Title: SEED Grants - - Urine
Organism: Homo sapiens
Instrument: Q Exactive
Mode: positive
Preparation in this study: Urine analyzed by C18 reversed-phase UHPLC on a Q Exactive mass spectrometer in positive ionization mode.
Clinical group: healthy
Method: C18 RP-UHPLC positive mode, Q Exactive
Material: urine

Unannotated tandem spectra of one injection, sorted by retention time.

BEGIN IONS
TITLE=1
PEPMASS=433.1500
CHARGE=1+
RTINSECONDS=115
311.056 2
211.003 8
197.081 3
179.070 12
137.060 25
131.047 6
61.040 100
END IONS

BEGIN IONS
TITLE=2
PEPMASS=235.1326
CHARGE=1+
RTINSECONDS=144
235.131 76
217.122 100
189.127 49
175.112 68
171.116 60
157.101 68
135.080 40
119.086 41
105.070 39
93.070 44
END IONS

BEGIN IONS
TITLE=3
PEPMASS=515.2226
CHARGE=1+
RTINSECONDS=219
279.195 4
279.159 19
261.182 5
261.148 15
233.190 5
166.094 6
165.091 100
141.018 3
89.060 3
61.040 9
END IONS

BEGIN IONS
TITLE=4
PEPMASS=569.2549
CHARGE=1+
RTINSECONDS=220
317.050 7
177.039 8
159.029 37
141.018 100
139.148 3
131.034 4
113.023 3
85.028 24
83.086 4
61.040 13
END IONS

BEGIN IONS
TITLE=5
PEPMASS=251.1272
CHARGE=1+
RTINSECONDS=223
251.126 100
233.117 61
215.107 48
205.122 56
191.106 55
187.112 68
173.096 48
149.060 98
145.101 67
85.028 86
END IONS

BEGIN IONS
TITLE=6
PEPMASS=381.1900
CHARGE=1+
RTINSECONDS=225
381.188 93
337.162 44
205.159 53
171.138 100
153.127 75
114.066 45
113.096 46
95.085 45
85.028 73
81.070 51
END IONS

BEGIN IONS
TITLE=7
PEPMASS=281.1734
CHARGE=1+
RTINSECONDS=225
281.172 56
263.164 69
245.153 100
199.148 41
185.132 42
119.085 45
105.070 38
95.085 42
93.070 41
81.070 63
END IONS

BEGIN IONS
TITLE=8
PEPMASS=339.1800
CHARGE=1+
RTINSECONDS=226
339.177 100
321.169 41
303.158 78
285.148 96
267.138 49
257.154 43
243.138 36
239.143 61
221.133 40
201.091 31
END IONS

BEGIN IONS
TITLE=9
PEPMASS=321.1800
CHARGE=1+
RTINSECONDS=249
321.175 80
147.117 35
131.089 36
130.050 100
129.065 54
105.070 27
91.054 14
85.028 15
84.044 22
81.070 39
END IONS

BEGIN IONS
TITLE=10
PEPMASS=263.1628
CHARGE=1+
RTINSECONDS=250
263.162 100
245.154 38
227.144 15
217.158 14
203.107 19
199.147 13
147.080 13
107.085 18
93.070 14
81.070 13
END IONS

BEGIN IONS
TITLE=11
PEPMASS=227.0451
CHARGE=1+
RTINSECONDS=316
181.013 13
163.003 100
144.992 27
135.007 15
119.997 6
116.997 12
114.066 17
102.970 8
98.986 11
84.960 39
END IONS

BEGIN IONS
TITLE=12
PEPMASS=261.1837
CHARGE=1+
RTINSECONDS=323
261.186 61
219.003 36
216.112 44
200.991 45
131.085 32
120.081 75
119.085 38
81.070 36
67.055 32
61.040 100
END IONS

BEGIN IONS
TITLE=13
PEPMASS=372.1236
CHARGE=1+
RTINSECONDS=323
372.124 100
357.100 4
109.024 3
85.028 3
END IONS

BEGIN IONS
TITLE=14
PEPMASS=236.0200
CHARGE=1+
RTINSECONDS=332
194.996 16
177.029 100
170.984 63
170.944 25
159.019 42
152.974 86
135.008 47
116.997 51
98.987 38
83.021 13
END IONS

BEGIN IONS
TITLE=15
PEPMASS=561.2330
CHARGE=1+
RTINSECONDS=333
403.209 9
385.198 49
361.190 78
343.179 100
337.737 7
310.811 8
261.100 91
243.090 73
181.918 7
147.884 6
END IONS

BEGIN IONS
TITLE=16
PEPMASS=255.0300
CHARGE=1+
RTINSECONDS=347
194.996 38
188.070 34
177.029 100
170.984 47
159.019 45
152.974 64
135.007 36
116.997 32
98.987 27
81.034 26
END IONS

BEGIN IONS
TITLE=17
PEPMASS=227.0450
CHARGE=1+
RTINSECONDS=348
181.013 14
163.002 100
144.992 28
135.007 16
116.997 14
114.066 10
102.970 11
101.986 7
98.986 11
84.960 41
END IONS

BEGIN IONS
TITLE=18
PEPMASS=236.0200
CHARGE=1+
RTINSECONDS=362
194.996 17
177.029 100
170.984 69
170.944 34
159.019 46
152.974 79
135.008 44
134.963 14
116.997 50
98.987 38
END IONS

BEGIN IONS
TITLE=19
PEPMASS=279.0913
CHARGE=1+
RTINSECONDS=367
279.092 100
219.056 14
172.952 13
165.091 10
149.023 33
89.958 9
70.977 6
END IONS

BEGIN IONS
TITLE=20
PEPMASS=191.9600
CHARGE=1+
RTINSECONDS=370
191.962 7
186.957 3
169.020 3
168.946 100
150.936 37
146.060 15
141.025 6
132.969 7
132.925 4
90.903 5
END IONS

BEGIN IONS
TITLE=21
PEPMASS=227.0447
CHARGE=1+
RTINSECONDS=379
181.013 12
163.003 100
161.969 8
144.992 27
135.008 16
116.997 13
102.970 10
101.986 8
98.987 10
84.960 39
END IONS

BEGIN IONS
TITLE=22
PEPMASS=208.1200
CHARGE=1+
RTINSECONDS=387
190.108 14
167.056 13
149.059 5
143.997 45
125.986 16
120.981 11
117.959 4
115.964 5
102.970 24
84.960 100
END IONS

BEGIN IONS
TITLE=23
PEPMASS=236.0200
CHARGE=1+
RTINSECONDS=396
194.995 27
177.029 100
170.984 70
170.945 40
159.019 45
152.974 83
135.008 45
116.997 45
98.986 36
83.022 18
END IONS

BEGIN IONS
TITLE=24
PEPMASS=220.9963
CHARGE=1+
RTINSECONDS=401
194.091 12
193.002 10
181.072 13
178.975 10
156.969 24
150.980 11
149.996 15
132.969 15
105.033 100
90.055 11
END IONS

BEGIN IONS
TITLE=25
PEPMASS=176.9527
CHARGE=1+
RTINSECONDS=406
170.984 8
153.937 42
152.974 8
135.926 9
135.055 8
135.007 24
131.069 19
130.065 100
116.997 13
94.900 9
END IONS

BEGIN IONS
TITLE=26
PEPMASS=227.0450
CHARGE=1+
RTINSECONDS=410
181.013 13
163.003 100
161.970 21
144.992 31
135.008 16
117.980 18
116.997 17
102.970 10
98.987 12
84.960 43
END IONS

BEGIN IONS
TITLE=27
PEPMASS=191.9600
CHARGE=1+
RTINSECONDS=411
191.963 5
174.113 4
168.946 100
151.050 6
150.936 36
146.060 25
132.969 5
132.925 6
128.107 3
90.903 6
END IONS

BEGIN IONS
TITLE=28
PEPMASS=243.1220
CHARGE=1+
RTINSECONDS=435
219.978 9
201.991 10
191.983 22
178.975 100
173.972 7
160.964 80
150.980 39
134.985 11
132.969 85
116.974 40
END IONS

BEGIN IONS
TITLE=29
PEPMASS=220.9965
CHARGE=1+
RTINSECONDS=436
194.092 8
193.001 8
181.072 20
180.065 8
156.969 28
155.934 13
149.996 10
132.969 12
105.033 100
90.055 7
END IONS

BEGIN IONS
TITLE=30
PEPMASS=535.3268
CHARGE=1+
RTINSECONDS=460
502.954 6
475.299 8
419.232 29
363.173 100
307.108 38
251.046 38
61.079 4
59.049 4
END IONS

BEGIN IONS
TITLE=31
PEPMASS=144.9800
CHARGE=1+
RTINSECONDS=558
144.982 6
121.966 100
103.956 10
98.096 3
62.929 17
END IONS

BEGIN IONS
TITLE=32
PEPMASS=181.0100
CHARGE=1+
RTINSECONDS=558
164.082 4
139.988 19
138.102 5
135.055 14
124.039 6
116.972 41
106.037 15
105.034 100
95.049 4
69.034 3
END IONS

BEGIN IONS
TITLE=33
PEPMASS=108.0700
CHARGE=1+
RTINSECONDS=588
108.069 100
81.057 12
80.050 9
67.042 7
66.034 18
END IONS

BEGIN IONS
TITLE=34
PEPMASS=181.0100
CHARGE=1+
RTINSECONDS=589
148.960 5
139.988 50
139.074 7
138.102 5
135.055 4
116.972 66
106.037 8
105.034 100
98.961 5
97.064 6
END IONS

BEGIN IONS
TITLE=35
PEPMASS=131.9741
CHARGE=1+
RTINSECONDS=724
115.964 22
113.964 19
97.009 33
89.002 42
88.004 99
87.004 22
77.013 100
68.008 39
61.040 17
56.965 21
END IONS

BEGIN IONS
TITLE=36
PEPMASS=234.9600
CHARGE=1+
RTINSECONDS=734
211.941 26
193.930 24
188.925 11
170.943 100
169.947 9
168.947 9
152.932 33
132.970 11
131.974 11
113.964 20
END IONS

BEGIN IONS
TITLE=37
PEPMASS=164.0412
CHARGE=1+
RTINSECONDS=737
164.041 38
141.025 100
139.982 10
135.008 17
119.975 10
116.997 12
113.964 10
102.970 13
84.960 41
61.040 11
END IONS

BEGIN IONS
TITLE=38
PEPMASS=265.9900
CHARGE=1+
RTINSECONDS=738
210.005 47
195.977 33
194.994 21
177.967 100
163.003 59
148.988 15
144.992 18
134.961 15
90.948 19
84.960 15
END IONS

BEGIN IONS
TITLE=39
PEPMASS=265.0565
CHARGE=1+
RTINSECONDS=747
210.004 18
205.025 14
195.977 10
181.013 13
177.967 32
163.003 100
144.992 37
130.050 11
116.997 8
84.960 16
END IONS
